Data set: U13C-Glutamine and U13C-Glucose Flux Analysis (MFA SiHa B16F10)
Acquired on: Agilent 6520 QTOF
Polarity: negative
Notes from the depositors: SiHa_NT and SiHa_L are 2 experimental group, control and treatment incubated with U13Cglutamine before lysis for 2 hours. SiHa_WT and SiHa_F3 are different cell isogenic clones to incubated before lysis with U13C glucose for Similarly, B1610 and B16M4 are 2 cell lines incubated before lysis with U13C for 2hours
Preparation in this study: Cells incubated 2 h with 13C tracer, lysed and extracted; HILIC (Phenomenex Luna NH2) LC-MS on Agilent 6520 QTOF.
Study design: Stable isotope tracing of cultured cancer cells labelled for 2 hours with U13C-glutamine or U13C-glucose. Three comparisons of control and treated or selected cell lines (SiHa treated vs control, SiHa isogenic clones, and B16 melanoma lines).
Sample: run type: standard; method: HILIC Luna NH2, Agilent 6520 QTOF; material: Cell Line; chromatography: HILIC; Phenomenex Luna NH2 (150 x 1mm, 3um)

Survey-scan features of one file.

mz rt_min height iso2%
416.269 27.21 3.3e3 -
211.080 27.23 4.7e4 -
59.015 27.23 2.7e4 -
289.057 27.23 1.7e4 12
607.380 27.23 2.5e3 -
271.101 27.25 4.7e4 6
93.035 27.25 2.3e4 -
475.302 27.25 2.7e3 -
325.030 27.26 2.2e3 -
447.275 27.28 3.0e3 -
213.078 27.28 2.7e3 -
227.202 27.30 9.1e3 -
459.308 27.30 2.8e3 -
461.290 27.31 3.0e3 -
272.884 27.31 2.2e3 -
433.294 27.33 5.0e3 -
439.113 27.36 7.3e3 -
265.148 27.40 1.0e5 6
285.098 27.43 3.1e4 12
345.116 27.43 7.7e3 -
255.233 27.43 4.5e3 -
241.218 27.43 4.1e3 -
517.090 27.45 3.8e3 -
279.162 27.45 2.8e3 -
283.264 27.63 3.8e3 -
253.021 27.66 2.2e3 -
519.109 27.68 4.4e3 -
543.099 27.75 8.3e3 31
359.117 27.75 6.6e3 20
467.164 27.75 4.4e3 -
441.132 27.80 4.1e4 43
465.171 27.81 3.6e4 15
405.156 27.83 1.8e5 12
468.160 27.83 2.9e3 -
427.139 27.85 2.9e3 18
194.906 28.00 4.5e3 -
479.174 28.15 9.3e3 -
285.094 28.15 2.5e3 -
515.151 28.15 2.4e3 -
436.970 28.28 2.4e3 -
